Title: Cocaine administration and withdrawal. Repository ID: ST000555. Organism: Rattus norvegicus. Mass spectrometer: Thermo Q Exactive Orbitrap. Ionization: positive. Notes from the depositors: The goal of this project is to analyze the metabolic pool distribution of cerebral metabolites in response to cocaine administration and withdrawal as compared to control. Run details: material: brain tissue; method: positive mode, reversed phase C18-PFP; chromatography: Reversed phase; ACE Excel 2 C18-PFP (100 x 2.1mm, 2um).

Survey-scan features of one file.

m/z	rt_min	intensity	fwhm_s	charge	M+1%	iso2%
931.5	2.75	1.7e5	3	1	30	-
559.4	2.76	2.2e5	4	-	-	-
874.9	2.76	1.6e6	3	-	-	-
656.6	2.77	3.2e6	2	-	-	-
656.0	2.77	2.8e5	2	-	-	-
525.5	2.78	1.5e6	2	-	-	-
438.1	2.78	1.9e5	2	-	-	-
502.9	2.78	3.5e5	2	1	11	-
495.7	2.79	2.1e5	2	-	-	-
166.1	2.79	1.9e5	8	-	-	-
245.1	2.80	2.1e5	2	-	-	-
539.2	2.80	3.6e5	2	1	30	9
550.4	2.81	4.1e5	2	1	11	-
739.4	2.81	2.1e5	2	-	-	-
986.0	2.81	4.8e5	2	-	-	-
740.0	2.82	1.3e6	3	-	-	-
592.3	2.82	1.0e6	2	-	-	-
493.6	2.82	2.3e5	3	-	-	-
388.2	2.83	5.1e5	2	1	18	5
985.7	2.83	2.8e5	4	1	98	25
970.3	2.84	1.2e6	3	-	-	-
808.9	2.84	6.3e5	3	1	6	-
492.1	2.84	1.9e5	2	-	-	-
969.9	2.84	6.7e5	3	-	-	-
591.7	2.84	1.8e5	5	-	-	-
808.3	2.85	2.8e5	2	-	-	-
673.2	2.85	2.2e5	2	-	-	-
698.4	2.86	1.7e5	3	-	-	-
509.9	2.86	5.5e5	3	1	13	-
679.5	2.86	4.3e5	2	-	-	-
377.3	2.88	5.0e6	2	1	18	3
573.9	2.88	3.4e5	2	-	-	-
860.5	2.88	3.3e5	2	1	44	-
508.2	2.88	2.0e5	2	1	39	-
594.3	2.88	1.9e5	4	-	-	-
634.7	2.90	3.3e5	3	-	-	-
592.6	2.90	1.7e6	2	-	-	-
789.9	2.90	8.4e5	2	1	33	-
789.1	2.90	3.5e5	3	-	-	-
474.2	2.90	2.6e5	3	1	20	-
